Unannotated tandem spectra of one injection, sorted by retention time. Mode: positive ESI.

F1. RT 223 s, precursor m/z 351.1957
40-100% at m/z 349.196.
10-40% at m/z 349.157 151.096 285.058 329.124 333.211 147.115 163.006 315.225 321.094.
0-10% at m/z 135.077 121.064 157.102 238.122 242.093 257.185 277.174 334.222 335.145 131.069 237.105 121.099 143.082 167.072 177.088 187.165 189.129 192.099 233.114 293.202 346.091 139.074 161.095 115.052 132.969 139.037.

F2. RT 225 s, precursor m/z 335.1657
40-100% at m/z 149.059 150.063 201.110 167.064 95.083 179.036 153.084 193.017 111.040 123.111 298.196.
10-40% at m/z 151.068 189.110 213.089 277.105 97.063 119.044 277.857 326.115 105.035 127.067 135.080 153.057 241.157 123.076 127.985 191.141 255.157 325.663.

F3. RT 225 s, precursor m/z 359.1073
40-100% at m/z 163.073 105.031.
10-40% at m/z 164.076.
0-10% at m/z 329.096 330.098 203.101 230.073 247.096 248.072 187.086 189.104 235.973 135.080 272.114 296.089 305.168 223.160 261.119 262.931 287.199 127.037 210.191 303.188 321.097 337.041 106.034 249.141 329.142 333.096 157.065 163.181 265.124 312.094 323.235 327.117 319.070.

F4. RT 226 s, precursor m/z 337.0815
40-100% at m/z 335.183.
0-10% at m/z 190.128 249.157 199.145 228.069 209.117 287.133 119.081 165.086 181.083 208.040 256.090 279.729 294.091 321.161 107.046 139.111 163.105 261.116 126.132 205.083 214.118 169.093 189.124 248.141 273.059 319.088 203.112 227.053 300.053 303.296 335.107.

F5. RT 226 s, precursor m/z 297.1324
40-100% at m/z 279.135 237.088.
10-40% at m/z 280.137 261.126 211.073 189.068 194.073 199.071 195.074 251.106 213.085 219.078 223.069 191.084 99.078 209.116 218.071 177.094 238.089 224.076 202.074 257.246 281.141 165.068 203.081 233.095 275.259 153.069 235.064 128.066 207.076 125.098 156.100 193.128 181.080 243.103.

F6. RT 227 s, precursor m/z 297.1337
40-100% at m/z 279.136 237.089.
10-40% at m/z 223.074 261.126 211.076 280.139 238.093 209.111 199.073 231.079 165.067 177.089 213.088.
0-10% at m/z 250.098 251.140 190.075 194.070 218.072 99.084 239.105 257.243 232.086 251.103 181.059 203.082 225.088 202.077 171.079 195.082 197.056 235.079 219.078 295.188 162.068 278.089 128.064.

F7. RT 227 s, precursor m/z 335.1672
40-100% at m/z 149.056 333.162 105.036 150.064 171.102 186.041.
10-40% at m/z 131.003 153.067 223.145 252.144 162.045 218.965 253.184 303.164 132.997 200.072 217.166 235.131 251.103 281.211 105.066 172.985 201.156 207.132 262.116 275.086 333.197.

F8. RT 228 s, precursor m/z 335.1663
40-100% at m/z 150.060 149.058 333.196 317.168.
10-40% at m/z 121.061 105.031 157.013 222.113 206.144 303.081 333.160 125.060 141.086 264.147 287.112 321.101 106.035 165.094 180.115 235.128 238.094 197.110 217.119 273.118 298.207 318.090 185.106 207.132 212.093 246.010 260.037 271.157 279.127 300.101 133.063 151.037.

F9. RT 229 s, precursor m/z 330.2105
40-100% at m/z 149.058 209.114 295.189.
10-40% at m/z 105.033 296.185 197.113 310.124 105.070 277.178 143.074 290.079.
0-10% at m/z 107.083 232.047 305.087 121.101 164.074 184.069 191.105 155.102 296.215 328.226 151.111 187.108 123.080 137.058 174.085 179.105 207.049 213.162 239.071 115.052 165.122 171.074 193.114 330.214 121.057.

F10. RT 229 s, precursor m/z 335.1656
40-100% at m/z 150.060 149.058 333.167 333.191 106.035.
10-40% at m/z 298.200 106.071 296.102 125.056 209.149 293.028 303.095 317.176 127.076 133.063 162.096 257.115 297.198 219.110 260.079 263.098 292.106 97.065 151.071 189.085 209.109 274.217 294.026 301.176 307.068 327.261 111.038 126.098 127.109 159.080 186.136.

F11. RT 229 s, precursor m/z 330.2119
40-100% at m/z 149.058.
10-40% at m/z 295.191 105.032 150.061 277.176.
0-10% at m/z 297.204 209.113 250.127 105.067 162.111 184.061 187.086 187.111 243.109 296.190 148.967 167.103 293.205 111.044 129.094 163.113 187.027 233.178 251.056 270.153 285.256 121.066 145.067 183.102 258.156 280.188 107.081 109.094 125.086 132.086 201.105.

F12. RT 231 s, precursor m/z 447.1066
40-100% at m/z 331.115 249.073 217.047.
10-40% at m/z 251.159 332.118 383.108 173.057 190.060 238.061 330.106 145.062 115.054 299.085 385.124 155.058 256.070 255.061 210.066 250.073 293.063 301.062.
0-10% at m/z 241.045 218.050 213.053 271.092 257.078 182.067 189.052 316.088 117.069 231.063 386.129 208.053 300.091 266.055 285.073.

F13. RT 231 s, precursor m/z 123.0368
40-100% at m/z 105.032.
0-10% at m/z 95.048 121.041 105.070 106.036.

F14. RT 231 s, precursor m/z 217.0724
40-100% at m/z 115.054 175.010 120.035 180.112 105.031 89.039 154.132 173.084 177.090.

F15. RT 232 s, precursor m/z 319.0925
40-100% at m/z 105.032 195.099 222.068 231.070 267.028 177.090.
10-40% at m/z 212.984 297.058 123.041 197.016 223.126 269.025 196.105 251.153 307.060 150.985 214.983 317.008 106.037 229.079 300.188 179.174 317.178 237.074 250.002 268.031 133.109 168.991 305.123 317.142 317.210.
0-10% at m/z 100.954 137.091 138.066 205.025 214.124.

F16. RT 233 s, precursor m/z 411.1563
40-100% at m/z 217.081.
10-40% at m/z 218.085 223.078 411.161.
0-10% at m/z 311.119 125.095 314.121 312.121 409.243 105.032 231.046 409.182 314.696 251.159 293.208 373.211 231.120 197.012 177.086 237.105 119.084 219.084 91.055 201.102 225.071 232.084 284.800 121.019 213.110 214.074 224.080 238.030 245.075 342.122 121.064 195.136.

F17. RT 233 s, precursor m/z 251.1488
40-100% at m/z 178.058 182.148 195.150 164.074 173.082 222.104 105.029 233.120 249.149 191.133 193.161 142.134 151.103 224.103 135.117 97.100 134.102 165.132 233.148.

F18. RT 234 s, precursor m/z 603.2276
40-100% at m/z 365.134.
10-40% at m/z 366.138 261.105.
0-10% at m/z 367.142 262.109 202.068 367.184 508.140 324.265 212.023 362.091 409.105 119.047 131.083 205.075 263.073 312.196 221.130 231.100 267.054 122.107 132.979 176.087 268.153 366.181 537.242 557.648 239.167 486.123 165.081 295.135 309.141 356.116 357.159 383.143 384.105.

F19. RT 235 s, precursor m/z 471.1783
40-100% at m/z 309.146.
10-40% at m/z 261.105 310.150 235.072 233.075.
0-10% at m/z 178.995 162.063 252.079 279.058 91.053 105.031 311.154 240.076 469.236 147.046 207.078 297.061 157.063 267.109 102.047 456.161 198.066 237.077 128.061 372.261 376.186 124.995 160.987 167.080 191.074 351.069 404.182 182.060 312.172 337.147 402.226.

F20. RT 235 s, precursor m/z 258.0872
40-100% at m/z 163.074 105.032 239.124.
10-40% at m/z 217.081 164.076 240.130 236.086 223.199 223.172.
0-10% at m/z 167.062 226.774 241.137 178.998 229.155 148.066 215.021 123.043 165.081 138.134 221.962 232.080 157.080 168.071 181.037 239.242 127.076 209.080 221.119 225.149 223.069 218.085 106.033.

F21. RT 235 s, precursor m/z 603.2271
40-100% at m/z 365.133.
10-40% at m/z 366.133 261.106 387.148 363.178 419.249.
0-10% at m/z 135.078 126.065 122.035 298.966 317.977 377.193 404.090 221.116 269.173 309.144 506.255 539.318 155.081 474.182 530.146 549.285 164.046 175.055 192.005 305.176 402.110 440.130 447.182 468.278 163.080 259.089 368.093 429.191 473.222 135.117.

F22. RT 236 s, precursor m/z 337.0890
40-100% at m/z 335.180 335.214.
10-40% at m/z 297.072 279.051 280.055 170.993 81.024 105.031 182.130 211.077 217.964 243.100 293.052 306.083 187.070 194.071 266.019 297.109 129.048 173.092 257.747 295.043 314.043 253.010 276.136 223.130 233.108 236.111 239.188 327.103 275.154.

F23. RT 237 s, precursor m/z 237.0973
40-100% at m/z 163.073 105.031 221.145.
10-40% at m/z 125.024 176.145 205.060 209.060 135.080 197.004 215.020 218.134 232.074 123.111 222.151 179.105 188.921 200.150 91.046 109.102 151.111 174.132 192.005 198.013 220.133 219.144.

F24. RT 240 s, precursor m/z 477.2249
40-100% at m/z 163.074 105.032 239.125.
10-40% at m/z 164.076.
0-10% at m/z 261.106 240.128 106.036 241.104 262.109 301.097 117.090 241.136.

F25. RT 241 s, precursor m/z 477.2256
40-100% at m/z 163.073 105.032 239.127.
10-40% at m/z 261.106 164.074 240.128 106.037 475.225 458.235 227.130 241.135.
0-10% at m/z 433.175 281.161 112.965 189.112 440.234 257.110 320.076 142.073 228.127 151.028 321.219 378.158 211.065 239.090 264.164 265.128 288.155 378.112 401.210 459.138 104.995 417.179 129.019 139.004 166.992.

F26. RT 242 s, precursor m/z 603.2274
40-100% at m/z 365.133.
10-40% at m/z 366.137 261.106.
0-10% at m/z 335.164 365.187 367.202 601.277 262.110 601.342 105.072 337.713 365.221 407.172 205.083 369.231 149.067 363.181 460.289 564.170 147.021 196.029 433.167 139.114 219.135 554.568 197.014 343.245 360.145 467.246 111.070 259.098 355.107 215.064 389.140 440.743 527.192.

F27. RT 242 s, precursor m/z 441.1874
40-100% at m/z 261.110 327.215 137.089 196.098 394.113 438.297 400.111 305.196.
10-40% at m/z 290.054 311.028 339.121 351.240 419.123 439.190 185.023 189.014 197.066 203.132 234.994 239.151 393.154 402.322 123.018 147.119 161.969 169.121 175.139 183.148 151.098 211.132 207.173 213.066 215.017 268.938 287.106 344.155.

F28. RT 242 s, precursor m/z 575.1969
40-100% at m/z 337.102.
10-40% at m/z 261.107 338.106.
0-10% at m/z 262.111 365.135 263.114 335.184 259.160 432.497 273.220 377.938 219.051 318.172 363.181 443.138 454.163 254.146 277.135 322.171 425.185 519.303 191.023 291.152 292.198 313.163 366.143 213.139 245.137 249.144 311.066 401.102 154.999 162.073 240.105 249.191 258.104.

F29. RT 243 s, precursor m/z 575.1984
40-100% at m/z 337.101.
10-40% at m/z 261.107 338.104.
0-10% at m/z 358.077 262.110 160.991 365.136 359.088 515.198 340.066 337.212 453.227 160.082 360.081 455.723 145.067 191.105 499.709 277.085 355.107 455.205 561.335 129.046 335.178 353.251 401.221 441.252 556.339 160.117 187.073 197.007 275.156 307.183 335.029 339.053 340.165.

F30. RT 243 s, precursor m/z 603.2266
40-100% at m/z 365.133.
10-40% at m/z 366.136 261.105.
0-10% at m/z 365.196 367.133 160.988 408.173 509.306 105.067 209.083 268.068 162.048 367.179 450.020 188.086 313.100 363.090 599.293 363.178 380.214 253.073 290.213 301.032 328.219 331.172 365.002 439.187 549.388 589.335 203.052 221.111 227.038 257.042 509.126 97.061 105.033.

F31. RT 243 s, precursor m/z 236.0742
40-100% at m/z 163.073.
10-40% at m/z 105.032 117.088.

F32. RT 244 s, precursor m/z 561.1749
40-100% at m/z 323.078.
10-40% at m/z 515.193 179.000 197.008 341.089 160.990 324.080 261.113 325.074 112.989 516.195.
0-10% at m/z 342.095 163.072 215.018 239.123 321.119 262.111 295.081 343.094 115.059 149.120 180.006 340.151 439.129 277.070 524.375 117.000 175.149 322.067 389.265 541.258 105.029 143.108 245.069 311.182 328.082.

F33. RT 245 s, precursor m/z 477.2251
40-100% at m/z 163.074 239.126.
10-40% at m/z 105.032 117.089.
0-10% at m/z 240.129 164.077 241.130 106.035 261.107 123.040 118.092.

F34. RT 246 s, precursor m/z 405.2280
40-100% at m/z 387.236 245.135 217.141 369.223 388.239.
10-40% at m/z 227.124 189.109 171.102 284.122 246.145 310.112 370.226 258.093 295.190 403.204 218.143 264.083.
0-10% at m/z 366.272 123.118 191.028 231.155 256.822 326.111 371.273 385.224 172.106 228.123 95.085 149.057 171.037 217.081 333.248 371.192 403.136 150.059 208.098.

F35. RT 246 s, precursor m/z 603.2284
40-100% at m/z 365.134.
10-40% at m/z 366.135 261.108.
0-10% at m/z 262.110 367.142 263.112 363.174 369.210 147.117 285.159 299.176 315.077 379.207 151.072 243.090 278.122 551.202 197.013 119.075 150.976 245.141 121.096 135.036 166.071 490.178 494.598 585.524 123.080 259.131 260.102 364.046 391.064 565.346 569.279 107.085 145.067.

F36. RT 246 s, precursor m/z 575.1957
40-100% at m/z 337.104 261.107.
10-40% at m/z 338.105 365.134 262.108 259.086.
0-10% at m/z 339.108 358.080 340.066 366.138 266.178 539.082 288.050 243.190 335.188 390.180 121.105 167.062 205.120 291.231 303.036 375.145 536.307 149.053 161.985 275.146 315.034 530.155 155.049 181.050 318.900 339.180 339.275 341.193 408.257 412.026.

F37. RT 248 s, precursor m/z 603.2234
40-100% at m/z 365.133.
10-40% at m/z 366.137 261.109 259.091.
0-10% at m/z 367.131 143.105 261.228 351.189 451.717 470.751 215.015 247.068 243.093 363.202 127.078 221.115 225.086 275.090 502.794 119.085 185.096 267.161 295.077 345.159 399.177 567.305 192.079 260.223 279.008 434.296 171.019 177.088 194.049 253.181 271.163 515.219.

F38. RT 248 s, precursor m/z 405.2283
40-100% at m/z 387.235.
10-40% at m/z 388.239 369.226 245.136 227.125 217.141 171.096.
0-10% at m/z 246.138 189.109 370.227 228.128 125.095 218.143 247.140 285.162 105.070 199.131 211.126 190.112 293.210 403.206 389.239 143.105 390.237 385.220 109.098 163.073 219.124 388.901 287.099 313.197 396.184 111.079 184.120 296.065 346.194.

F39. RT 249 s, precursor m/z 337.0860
40-100% at m/z 335.178 296.130 257.246 179.004 322.206 177.086 248.088 194.972 285.112 190.123 221.124 129.053 202.113 279.054 241.152 293.157 299.207 332.055 205.083 241.067 271.173 276.196 299.159 137.058 150.059 191.100 209.151 221.145 273.148 274.184 294.043 294.162 321.161 335.047 335.223 277.170.

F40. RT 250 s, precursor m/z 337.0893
40-100% at m/z 335.215 335.179.
10-40% at m/z 178.058 106.032 243.075 334.294 148.985 232.077 248.050 318.215 123.120 160.117 184.126 189.022 221.145 289.080 297.075 326.672 179.140 219.104 236.160 293.202 299.196 315.762 317.209 209.071 105.066 150.984 249.147 257.240 320.183 110.095 110.948 166.094 179.108 207.067.

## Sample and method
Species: Homo sapiens
MS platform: maXis
Preparation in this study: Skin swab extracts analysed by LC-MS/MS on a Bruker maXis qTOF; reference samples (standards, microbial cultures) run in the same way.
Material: skin swab
Title: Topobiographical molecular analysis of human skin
